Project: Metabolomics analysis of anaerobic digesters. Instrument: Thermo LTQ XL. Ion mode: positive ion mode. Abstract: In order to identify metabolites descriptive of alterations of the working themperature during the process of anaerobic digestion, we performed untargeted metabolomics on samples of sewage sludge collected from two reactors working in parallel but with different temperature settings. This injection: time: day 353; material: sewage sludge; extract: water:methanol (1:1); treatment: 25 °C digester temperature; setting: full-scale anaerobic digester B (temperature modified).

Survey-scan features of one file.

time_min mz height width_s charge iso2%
11.11 308.087 1.9e4 14 - -
11.11 350.994 1.7e4 6 - -
11.12 325.069 2.1e4 5 - -
11.12 104.967 1.4e4 5 - -
11.14 413.085 2.6e4 13 - -
11.15 104.976 6.4e4 7 - -
11.15 105.007 6.1e4 10 - -
11.15 74.096 2.2e4 18 - -
11.15 268.984 1.9e4 6 - -
11.15 105.117 1.2e4 3 - -
11.17 595.198 2.3e4 8 - -
11.18 164.029 2.2e4 7 - -
11.20 82.945 3.2e4 17 - -
11.20 269.009 1.5e4 10 - -
11.20 241.102 1.2e4 9 - -
11.23 390.099 1.8e5 88 - -
11.23 597.173 2.3e4 31 - -
11.23 123.971 1.3e4 8 - -
11.23 62.059 1.2e4 5 - -
11.23 378.643 1.1e4 6 - -
11.24 226.988 7.1e4 54 - -
11.24 122.965 4.2e4 13 - -
11.24 62.981 3.9e4 28 - -
11.24 130.159 1.4e4 8 - -
11.25 412.081 2.0e5 72 - -
11.25 450.649 4.6e4 19 - -
11.25 123.091 2.0e4 16 - -
11.25 453.136 1.8e4 7 - -
11.25 495.087 1.6e4 11 - -
11.25 120.102 1.3e4 10 - -
11.25 268.103 1.3e4 10 - -
11.27 576.086 4.0e4 34 - -
11.27 326.958 3.0e4 7 - -
11.27 286.120 2.1e4 5 - -
11.27 391.103 1.8e4 4 - -
11.31 105.042 4.5e5 31 - -
11.31 268.097 2.7e4 33 - -
11.31 463.626 2.3e4 16 - -
11.33 320.095 2.5e4 11 - -
11.36 105.110 5.5e4 6 - -
11.36 268.976 2.1e4 16 - -
11.37 450.651 3.8e4 10 - -
11.37 81.988 3.4e4 16 - -
11.37 308.087 1.9e4 9 - -
11.39 452.635 3.9e4 4 - -
11.39 173.787 2.1e4 48 - -
11.39 308.104 1.6e4 6 - -
11.39 138.938 1.5e4 5 - -
11.39 99.359 1.4e4 24 - -
11.42 104.998 3.1e4 10 - -
11.43 96.921 2.7e4 7 - -
11.43 114.091 1.3e4 17 - -
11.44 463.626 2.8e4 26 - -
11.44 65.012 1.7e4 17 - -
11.46 128.953 4.1e4 30 - -
11.46 326.066 3.9e4 37 - -
11.46 203.972 2.9e4 40 - -
11.46 658.091 2.0e4 10 - -
11.46 392.096 2.0e4 54 - -
11.47 548.353 1.6e4 7 - -
11.49 331.081 4.6e4 25 - -
11.49 367.979 1.8e4 10 - -
11.50 81.988 5.2e4 12 - -
11.50 106.971 2.7e4 19 - -
11.50 120.969 1.9e4 7 - -
11.50 539.255 1.2e4 9 - -
11.50 262.925 1.1e4 13 - -
11.52 508.990 2.1e4 27 - -
11.52 308.088 2.0e4 8 - -
11.52 101.071 1.9e4 7 - -
11.53 82.945 2.9e4 9 - -
11.53 451.616 1.9e4 18 - -
11.53 414.077 1.7e4 8 - -
11.53 201.026 1.5e4 10 - -
11.53 311.096 1.2e4 7 - -
11.55 88.075 5.4e4 23 - -
11.55 204.967 5.3e4 17 - -
11.55 286.970 3.2e4 40 - -
11.55 286.119 3.1e4 13 - -
11.55 366.054 2.7e4 24 - -
11.55 74.096 1.8e4 8 - -
11.55 460.623 1.5e4 16 - -
11.55 464.128 9.9e3 9 - -
11.56 82.945 2.5e4 21 - -
11.56 66.149 1.6e4 40 - -
11.56 186.975 1.6e4 25 - -
11.56 495.086 1.5e4 10 - -
11.56 104.138 1.1e4 14 - -
11.56 107.966 1.1e4 7 - -
11.58 366.976 1.7e5 54 - -
11.58 594.204 3.3e4 16 - -
11.58 285.976 3.3e4 18 - -
11.58 308.103 2.5e4 33 - -
11.58 164.948 1.7e4 15 - -
11.58 386.073 1.7e4 13 - -
11.58 164.029 1.5e4 10 - -
11.58 178.925 1.5e4 18 - -
11.58 484.124 1.3e4 9 - -
11.59 260.928 3.5e4 25 - -
11.59 308.933 2.2e4 35 - -
